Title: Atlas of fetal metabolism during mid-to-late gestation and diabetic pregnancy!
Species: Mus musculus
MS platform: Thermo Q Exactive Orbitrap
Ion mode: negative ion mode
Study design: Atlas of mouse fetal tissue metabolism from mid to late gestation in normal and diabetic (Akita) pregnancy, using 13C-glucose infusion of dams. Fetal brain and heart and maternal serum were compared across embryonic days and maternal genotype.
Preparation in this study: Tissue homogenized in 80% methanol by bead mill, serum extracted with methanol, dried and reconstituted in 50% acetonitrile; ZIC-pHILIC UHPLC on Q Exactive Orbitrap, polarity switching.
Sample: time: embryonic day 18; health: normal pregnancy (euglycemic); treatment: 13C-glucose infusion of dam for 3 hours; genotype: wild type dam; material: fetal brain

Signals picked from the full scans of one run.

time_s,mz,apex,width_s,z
421,320.0629,1.6e5,21,-
421,367.0987,5.7e4,15,-
424,168.0409,1.3e5,27,-
427,999.1023,1.8e5,15,-
427,304.0682,1.3e5,21,-
427,254.0318,1.2e5,36,-
427,182.9335,1.1e5,15,-
427,207.9876,8.6e4,21,-
427,272.9976,7.5e4,30,-
427,248.9660,7.0e4,15,-
430,756.1479,1.9e5,12,-
430,334.0421,1.3e5,27,-
430,80.9632,1.2e5,24,-
430,294.0264,1.2e5,21,-
430,226.0463,1.2e5,24,-
430,299.0988,1.2e5,18,-
430,81.9509,1.0e5,21,-
430,242.0777,9.7e4,18,-
430,253.0200,7.6e4,15,-
430,128.0000,6.4e4,27,-
430,152.9935,5.6e4,21,-
433,423.0918,1.5e5,15,-
433,106.9785,1.3e5,15,-
433,249.0027,1.1e5,24,-
433,253.0114,1.1e5,18,-
433,167.9950,1.1e5,27,-
433,128.0053,9.9e4,21,-
433,93.9707,9.3e4,21,-
433,149.9844,9.1e4,21,-
433,363.0709,8.7e4,21,-
433,310.0886,5.2e4,15,-
436,124.0267,2.2e5,27,-
436,632.1118,2.0e5,15,-
436,886.1972,1.8e5,12,-
436,912.1229,1.1e5,18,-
436,302.0975,7.7e4,47,-
436,78.9567,7.5e4,21,-
436,341.0696,6.3e4,33,-
436,596.0800,5.7e4,18,-
439,299.0299,2.1e5,21,-
